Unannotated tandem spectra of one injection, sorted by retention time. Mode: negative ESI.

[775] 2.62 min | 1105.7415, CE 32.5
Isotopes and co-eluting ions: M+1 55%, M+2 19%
- [126.077,29%]
- [193.133,26%]
- [204.006,47%]
- [219.989,30%]
- [283.265,100%]
- [333.974,31%]
- [508.343,52%]
- [624.281,34%]

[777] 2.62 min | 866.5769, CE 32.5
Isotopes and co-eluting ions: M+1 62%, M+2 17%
- [107.509,68%]
- [132.689,71%]
- [329.233,100%]

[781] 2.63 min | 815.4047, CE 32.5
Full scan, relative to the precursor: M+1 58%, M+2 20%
- [92.100,27%]
- [100.932,28%]
- [109.958,18%]
- [115.919,100%]
- [158.975,54%]
- [165.203,16%]
- [466.922,20%]
- [493.433,18%]

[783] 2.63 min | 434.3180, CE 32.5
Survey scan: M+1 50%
- [59.012,5%]
- [92.097,5%]
- [92.103,12%]
- [131.144,6%]
- [229.277,5%]
- [280.184,5%]
- [301.047,5%]
- [312.211,5%]
- [419.294,9%]
- [434.319,100%]

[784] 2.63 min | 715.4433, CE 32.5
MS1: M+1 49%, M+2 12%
- [65.919,78%]
- [65.923,80%]
- [89.942,75%]
- [116.892,90%]
- [154.934,81%]
- [226.143,93%]
- [246.266,96%]
- [484.897,88%]
- [622.385,100%]

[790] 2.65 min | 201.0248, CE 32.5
- [59.012,100%]
- [99.924,5%]
- [135.920,1%]
- [157.035,7%]
- [201.025,17%]

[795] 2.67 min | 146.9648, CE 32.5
- [61.987,100%]

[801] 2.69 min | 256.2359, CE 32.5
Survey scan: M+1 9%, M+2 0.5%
- [76.018,1%]
- [92.102,1%]
- [183.188,1%]
- [256.236,100%]

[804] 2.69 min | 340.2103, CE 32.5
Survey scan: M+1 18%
- [61.987,100%]
- [92.100,13%]
- [95.884,6%]
- [114.889,6%]
- [143.066,6%]
- [162.036,7%]

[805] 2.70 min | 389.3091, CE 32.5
- [54.927,3%]
- [54.971,3%]
- [59.012,100%]
- [64.953,3%]
- [73.100,3%]
- [84.908,3%]
- [141.148,3%]
- [217.000,2%]
- [271.856,3%]
- [369.323,3%]

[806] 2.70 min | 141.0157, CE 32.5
- [59.012,100%]

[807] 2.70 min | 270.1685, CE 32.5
- [54.563,59%]
- [59.631,62%]
- [92.411,100%]
- [95.803,79%]
- [165.913,82%]
- [189.675,81%]

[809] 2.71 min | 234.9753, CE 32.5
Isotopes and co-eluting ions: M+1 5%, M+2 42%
- [59.012,100%]
- [92.099,2%]
- [146.943,2%]
- [148.938,6%]
- [190.985,2%]
- [207.952,6%]

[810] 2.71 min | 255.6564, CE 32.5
- [237.222,100%]

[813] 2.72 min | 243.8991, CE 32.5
- [61.987,100%]
- [100.932,1%]
- [115.919,2%]
- [151.912,3%]
- [197.906,34%]
- [243.899,15%]

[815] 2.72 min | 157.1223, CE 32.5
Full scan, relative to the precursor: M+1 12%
- [53.968,2%]
- [57.033,2%]
- [59.012,11%]
- [98.938,14%]
- [113.096,4%]
- [113.925,38%]
- [157.122,100%]

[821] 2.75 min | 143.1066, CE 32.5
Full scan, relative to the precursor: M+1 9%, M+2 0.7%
- [59.012,5%]
- [83.049,3%]
- [85.003,20%]
- [88.943,2%]
- [99.080,5%]
- [99.924,4%]
- [115.919,8%]
- [125.059,3%]
- [143.107,100%]

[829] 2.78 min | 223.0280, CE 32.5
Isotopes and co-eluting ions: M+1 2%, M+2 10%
- [59.012,6%]
- [74.990,3%]
- [78.872,3%]
- [223.028,100%]

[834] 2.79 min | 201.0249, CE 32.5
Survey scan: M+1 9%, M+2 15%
- [59.012,100%]
- [99.924,5%]
- [157.034,8%]
- [159.014,3%]
- [171.965,2%]
- [201.025,16%]

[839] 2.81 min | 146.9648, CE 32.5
- [61.987,100%]
- [92.098,1%]
- [92.104,1%]

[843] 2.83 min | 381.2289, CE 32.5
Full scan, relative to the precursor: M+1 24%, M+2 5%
- [92.101,5%]
- [177.910,3%]
- [274.296,2%]
- [311.150,91%]
- [381.229,100%]

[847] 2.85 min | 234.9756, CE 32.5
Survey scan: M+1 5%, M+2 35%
- [54.072,1%]
- [59.012,100%]
- [135.088,2%]
- [148.938,4%]
- [190.984,2%]
- [207.952,8%]
- [234.975,3%]

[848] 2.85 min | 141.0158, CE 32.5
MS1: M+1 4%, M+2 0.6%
- [59.012,100%]

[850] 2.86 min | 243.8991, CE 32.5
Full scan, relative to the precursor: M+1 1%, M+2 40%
- [61.987,100%]
- [100.932,1%]
- [115.919,2%]
- [119.922,1%]
- [151.913,3%]
- [197.906,29%]
- [243.899,14%]

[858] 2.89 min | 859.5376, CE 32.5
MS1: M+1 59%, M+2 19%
- [77.054,41%]
- [103.853,41%]
- [213.796,49%]
- [221.119,100%]
- [277.180,97%]
- [415.673,64%]
- [508.950,52%]
- [780.004,49%]
- [859.544,62%]

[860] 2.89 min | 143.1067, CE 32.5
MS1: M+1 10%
- [57.033,2%]
- [59.012,9%]
- [71.049,4%]
- [83.049,3%]
- [85.003,23%]
- [99.043,2%]
- [99.080,6%]
- [99.924,8%]
- [100.932,3%]
- [115.919,8%]
- [125.034,2%]
- [125.059,5%]
- [143.107,100%]

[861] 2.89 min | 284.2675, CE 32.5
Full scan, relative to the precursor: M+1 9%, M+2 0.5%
- [284.203,1%]
- [284.268,100%]
- [284.333,1%]

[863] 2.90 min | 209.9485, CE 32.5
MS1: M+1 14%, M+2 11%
- [61.987,100%]
- [108.925,3%]
- [162.955,3%]
- [209.948,39%]

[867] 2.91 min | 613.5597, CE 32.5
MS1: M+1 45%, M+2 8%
- [59.001,4%]
- [92.098,7%]
- [92.103,7%]
- [134.869,4%]
- [139.930,4%]
- [158.129,5%]
- [271.104,5%]
- [283.264,100%]
- [359.845,6%]

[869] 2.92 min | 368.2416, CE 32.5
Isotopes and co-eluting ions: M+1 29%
- [61.987,100%]
- [62.242,6%]
- [162.214,7%]
- [237.224,8%]
- [358.640,8%]

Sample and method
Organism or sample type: Homo sapiens
Acquired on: Thermo Q Exactive Orbitrap
Preparation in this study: 10 million reticulocytes extracted in cold MeOH:MeCN:H2O (5:3:2); UHPLC-MS on Thermo Q Exactive, positive and negative polarity, metabolomics and lipidomics; LipidSearch for lipids.
Extract: MeOH:MeCN:H2O (5:3:2)
Method: lipidomics, negative mode
Material: cultured CD34+-derived reticulocytes
Dataset: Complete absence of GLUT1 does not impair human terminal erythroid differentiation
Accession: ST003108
